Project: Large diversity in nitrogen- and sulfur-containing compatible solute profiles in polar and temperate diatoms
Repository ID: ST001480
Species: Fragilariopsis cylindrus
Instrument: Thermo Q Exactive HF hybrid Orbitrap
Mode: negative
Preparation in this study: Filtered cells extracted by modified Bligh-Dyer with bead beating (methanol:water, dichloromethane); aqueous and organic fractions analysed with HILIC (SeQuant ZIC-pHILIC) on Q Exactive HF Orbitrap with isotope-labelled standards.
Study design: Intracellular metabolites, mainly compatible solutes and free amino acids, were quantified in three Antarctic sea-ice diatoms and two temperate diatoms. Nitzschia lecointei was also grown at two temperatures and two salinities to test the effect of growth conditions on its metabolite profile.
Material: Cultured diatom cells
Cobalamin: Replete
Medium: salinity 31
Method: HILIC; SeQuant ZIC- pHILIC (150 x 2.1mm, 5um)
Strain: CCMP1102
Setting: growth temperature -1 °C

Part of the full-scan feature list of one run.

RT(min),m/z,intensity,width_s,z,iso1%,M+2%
16.35,61.001,9.2e5,11,-,-,-
16.37,61.115,7.9e5,32,-,-,-
16.43,60.983,1.3e6,16,-,-,-
16.54,106.040,1.2e7,19,1,6,1
16.54,107.035,3.7e6,19,1,5,-
16.54,109.040,3.3e6,15,1,5,-
16.54,83.024,2.6e6,15,-,-,-
16.54,132.056,2.2e6,13,-,-,-
16.54,65.013,1.9e6,4,-,-,-
16.54,91.029,1.8e6,16,-,-,-
16.54,145.051,1.6e6,12,1,10,-
16.54,92.024,1.4e6,7,-,-,-
16.54,68.013,1.2e6,14,-,-,-
16.54,136.051,1.2e6,4,-,-,-
16.54,131.035,1.2e6,10,-,-,-
16.54,148.051,1.2e6,11,-,-,-
16.54,120.056,1.1e6,12,-,-,-
16.54,122.035,1.1e6,11,-,-,-
16.54,163.062,1.1e6,5,-,-,-
16.54,121.051,1.0e6,13,-,-,-
16.54,105.045,9.7e5,12,-,-,-
16.54,134.035,9.3e5,11,-,-,-
16.54,118.040,8.9e5,15,-,-,-
16.54,130.040,8.6e5,11,-,-,-
16.54,150.066,8.4e5,10,-,-,-
16.54,157.051,8.3e5,11,-,-,-
16.55,94.979,2.6e6,7,-,-,-
16.58,90.970,1.3e6,160,-,-,-
16.65,60.983,1.2e6,6,-,-,-
16.69,94.979,2.8e6,30,-,-,-
16.72,60.983,1.4e6,12,-,-,-
16.80,61.000,1.2e6,47,-,-,-
16.96,65.013,1.2e6,9,-,-,-
16.96,60.983,1.1e6,7,-,-,-
16.96,163.062,1.1e6,10,-,-,-
16.96,122.035,1.0e6,10,-,-,-
16.96,68.013,9.8e5,7,-,-,-
17.00,107.035,3.1e6,11,-,-,-
17.08,60.983,1.2e6,12,-,-,-
17.08,61.000,8.3e5,13,-,-,-
17.11,61.001,1.2e6,34,-,-,-
17.14,94.979,2.4e6,22,-,-,-
17.14,131.082,1.4e6,33,-,-,-
17.20,61.115,8.7e5,35,-,-,-
17.22,107.035,2.7e6,16,-,-,-
17.22,91.029,1.3e6,17,-,-,-
17.22,65.013,1.3e6,6,-,-,-
17.22,145.051,1.1e6,16,-,-,-
17.22,68.013,9.7e5,11,-,-,-
17.28,60.983,1.2e6,12,-,-,-
17.30,109.040,2.5e6,17,-,-,-
17.30,83.024,2.3e6,6,-,-,-
17.31,92.024,8.2e5,10,-,-,-
17.36,60.983,1.2e6,5,-,-,-
17.40,61.000,1.1e6,16,-,-,-
17.43,60.869,7.9e5,12,-,-,-
17.48,60.983,1.2e6,9,-,-,-
17.49,61.002,8.6e5,6,-,-,-
17.54,94.980,2.3e6,15,-,-,-
17.63,65.013,1.2e6,4,-,-,-
17.63,66.009,7.8e5,8,-,-,-
17.67,60.983,1.1e6,8,-,-,-
17.72,60.983,1.2e6,12,-,-,-
17.79,106.040,7.0e6,9,-,-,-
17.79,61.115,7.8e5,16,-,-,-
17.81,214.071,1.9e6,707,-,-,-
17.81,61.001,8.4e5,6,-,-,-
17.82,156.012,8.4e6,708,-,-,-
17.90,94.979,2.1e6,4,-,-,-
17.93,60.983,1.2e6,19,-,-,-
17.98,145.097,2.7e6,26,1,8,-
18.01,61.002,1.1e6,7,-,-,-
18.03,61.000,1.4e6,63,-,-,-
18.07,60.983,1.0e6,8,-,-,-
18.12,65.013,1.7e6,12,-,-,-
18.12,66.009,1.3e6,10,-,-,-
18.13,94.980,2.2e6,44,-,-,-
18.16,106.040,1.2e7,15,1,5,2
18.16,107.035,4.7e6,12,1,4,-
18.16,83.024,3.9e6,9,-,-,-
18.16,109.040,3.8e6,21,-,-,-
18.16,91.029,2.2e6,13,-,-,-
18.16,145.051,2.0e6,11,-,-,-
18.16,68.013,1.6e6,10,-,-,-
18.16,92.024,1.4e6,13,-,-,-
18.16,148.051,1.3e6,11,-,-,-
18.16,136.051,1.3e6,11,-,-,-
18.16,122.035,1.3e6,14,-,-,-
18.16,134.035,1.2e6,10,-,-,-
18.16,131.035,1.2e6,8,-,-,-
18.16,82.029,1.1e6,9,-,-,-
18.16,121.051,1.0e6,20,-,-,-
18.16,118.040,9.6e5,9,-,-,-
18.16,130.040,9.2e5,9,-,-,-
18.16,150.066,8.2e5,10,-,-,-
18.16,107.024,7.6e5,12,-,-,-
18.18,132.056,2.1e6,20,-,-,-
18.18,163.062,9.6e5,12,-,-,-
18.18,120.056,9.0e5,34,-,-,-
18.18,105.045,8.7e5,12,-,-,-
18.18,171.067,7.7e5,11,-,-,-
18.28,61.115,8.6e5,16,-,-,-
18.42,96.959,2.4e6,84,-,-,-
18.45,65.013,1.0e6,5,-,-,-
18.47,60.983,1.2e6,19,-,-,-
18.48,259.178,1.2e6,46,-,-,-
18.59,107.035,2.3e6,6,-,-,-
18.59,65.013,1.4e6,4,-,-,-
18.59,60.983,1.2e6,7,-,-,-
18.60,131.082,1.6e6,37,1,7,-
18.66,173.104,4.9e6,28,1,7,-
18.66,60.983,1.1e6,5,-,-,-
18.69,94.980,1.9e6,26,-,-,-
18.74,90.970,1.5e6,131,-,-,-
18.75,60.983,1.2e6,12,-,-,-
18.83,68.013,1.1e6,4,-,-,-
18.86,61.000,1.4e6,32,-,-,-
18.91,107.035,4.2e6,10,-,-,-
18.91,91.029,1.9e6,14,-,-,-
18.91,131.035,1.3e6,5,-,-,-
18.91,105.045,1.1e6,5,-,-,-
18.91,130.040,9.2e5,5,-,-,-
18.91,133.051,7.9e5,5,-,-,-
18.92,148.051,1.2e6,5,-,-,-
18.92,68.013,1.2e6,5,-,-,-
18.92,122.035,1.1e6,4,-,-,-
18.92,92.024,1.0e6,5,-,-,-
18.92,134.035,1.0e6,5,-,-,-
18.92,136.051,9.8e5,9,-,-,-
18.92,118.040,9.4e5,5,-,-,-
18.98,60.984,1.1e6,7,-,-,-
19.00,145.051,1.3e6,5,-,-,-
19.00,163.062,1.1e6,12,-,-,-
19.15,60.983,1.1e6,6,-,-,-
19.23,109.040,3.0e6,8,-,-,-
19.23,145.051,1.3e6,13,-,-,-
19.23,65.013,1.3e6,5,-,-,-
19.26,60.983,1.2e6,6,-,-,-
19.37,60.983,1.2e6,10,-,-,-
19.38,109.040,2.3e6,11,-,-,-
19.38,94.979,1.8e6,20,-,-,-
19.51,287.184,4.0e6,59,1,13,-
19.51,60.983,1.0e6,14,-,-,-
19.54,61.000,1.2e6,25,-,-,-
19.55,61.001,9.6e5,6,-,-,-
19.61,60.983,1.0e6,5,-,-,-
19.63,94.979,1.9e6,23,-,-,-
19.65,65.013,1.6e6,8,-,-,-
19.66,107.035,4.7e6,8,1,4,-
19.66,83.024,3.0e6,14,-,-,-
19.66,145.051,1.8e6,8,1,9,-
19.66,122.035,1.3e6,8,-,-,-
19.66,131.035,1.3e6,10,-,-,-
19.66,134.035,1.1e6,9,-,-,-
19.66,171.067,9.0e5,8,-,-,-
19.66,130.040,7.9e5,13,-,-,-
19.69,60.983,1.1e6,4,-,-,-
19.69,66.009,8.2e5,7,-,-,-
19.76,60.983,1.3e6,9,-,-,-
19.87,96.959,1.8e6,17,-,-,-
19.92,106.040,1.4e7,8,1,4,1
19.92,109.040,5.0e6,4,-,-,-
19.92,107.035,4.6e6,8,1,5,-
19.92,83.024,4.5e6,4,-,-,-
19.92,91.029,2.8e6,7,-,-,-
19.92,68.013,2.3e6,4,-,-,-
19.92,145.051,2.2e6,7,-,-,-
19.92,65.013,2.0e6,4,-,-,-
19.92,136.051,1.7e6,4,-,-,-
19.92,92.024,1.7e6,4,-,-,-
19.92,122.035,1.6e6,4,-,-,-
19.92,66.009,1.6e6,5,-,-,-
19.92,148.051,1.6e6,6,-,-,-
19.92,82.029,1.4e6,4,-,-,-
19.92,134.035,1.4e6,4,-,-,-
19.92,163.062,1.3e6,7,-,-,-
19.92,107.024,1.2e6,4,-,-,-
19.92,131.035,1.2e6,8,-,-,-
19.92,81.045,1.0e6,4,-,-,-
19.92,175.062,1.0e6,4,-,-,-
19.92,121.051,1.0e6,14,-,-,-
19.92,130.040,9.8e5,8,-,-,-
19.92,123.055,9.5e5,4,-,-,-
19.92,150.066,9.4e5,7,-,-,-
19.92,110.035,9.1e5,4,-,-,-
19.92,124.051,8.9e5,4,-,-,-
19.92,95.024,8.8e5,5,-,-,-
19.92,171.067,8.6e5,10,-,-,-
19.92,65.997,8.3e5,5,-,-,-
19.92,108.019,7.8e5,4,-,-,-
19.92,159.067,7.7e5,7,-,-,-
19.93,118.040,8.0e5,10,-,-,-
19.95,60.983,9.1e5,7,-,-,-
19.96,61.001,1.3e6,5,-,-,-
20.05,96.959,1.9e6,37,-,-,-
20.27,60.983,1.2e6,13,-,-,-
20.29,109.040,3.4e6,19,1,7,-
20.29,122.035,1.0e6,9,-,-,-
20.29,107.024,8.2e5,7,-,-,-
20.30,121.051,1.1e6,11,-,-,-
20.30,118.040,1.1e6,5,-,-,-
20.30,131.035,9.5e5,8,-,-,-
20.33,61.001,1.1e6,11,-,-,-
20.35,60.869,7.8e5,29,-,-,-
20.40,61.115,7.8e5,47,-,-,-
20.46,60.983,1.2e6,4,-,-,-
20.51,65.013,1.9e6,5,-,-,-
20.51,60.983,1.1e6,11,-,-,-
20.51,82.029,1.0e6,9,-,-,-
20.51,66.009,8.2e5,6,-,-,-
20.53,90.970,1.9e6,87,-,-,-
20.58,94.979,1.8e6,102,-,-,-
20.70,156.942,8.0e5,103,-,-,-
20.75,109.040,4.2e6,24,-,-,-
20.75,60.983,9.8e5,16,-,-,-
20.85,96.959,1.8e6,58,-,-,-
20.87,91.029,2.4e6,34,-,-,-
20.87,145.051,2.2e6,4,-,-,-
20.87,134.035,1.6e6,6,-,-,-
20.87,120.056,1.4e6,17,-,-,-
20.87,130.040,1.3e6,4,-,-,-
20.87,163.062,1.2e6,6,-,-,-
20.87,157.051,1.1e6,12,-,-,-
20.87,175.062,9.8e5,4,-,-,-
20.87,90.009,9.6e5,4,-,-,-
20.87,159.067,9.3e5,4,-,-,-
20.88,90.970,2.2e6,55,-,-,-
20.90,60.983,1.2e6,20,-,-,-
20.99,66.009,1.0e6,6,-,-,-
21.06,60.982,8.6e5,10,-,-,-
21.12,60.008,1.7e6,41,1,9,-
21.19,107.035,4.9e6,7,1,5,-
21.19,132.056,2.7e6,6,-,-,-
21.19,131.035,1.4e6,4,-,-,-
21.19,118.040,1.1e6,7,-,-,-
21.19,157.051,9.4e5,4,-,-,-
21.20,68.013,2.2e6,4,-,-,-
21.20,65.013,2.0e6,4,-,-,-
21.20,92.024,1.2e6,12,-,-,-
21.20,60.983,1.2e6,11,-,-,-
21.20,107.024,8.8e5,5,-,-,-
21.20,66.009,8.1e5,10,-,-,-
21.25,61.001,1.0e6,4,-,-,-
21.27,60.983,1.1e6,9,-,-,-
21.31,61.001,1.2e6,6,-,-,-
21.39,61.000,1.2e6,10,-,-,-
21.46,61.001,1.1e6,4,-,-,-
21.49,60.983,1.1e6,9,-,-,-
21.50,145.051,2.3e6,6,-,-,-
21.50,132.056,2.2e6,7,-,-,-
21.50,163.062,1.3e6,6,1,9,-
21.50,107.043,8.2e5,6,-,-,-
21.50,150.066,8.0e5,7,-,-,-
21.50,175.062,7.7e5,7,-,-,-
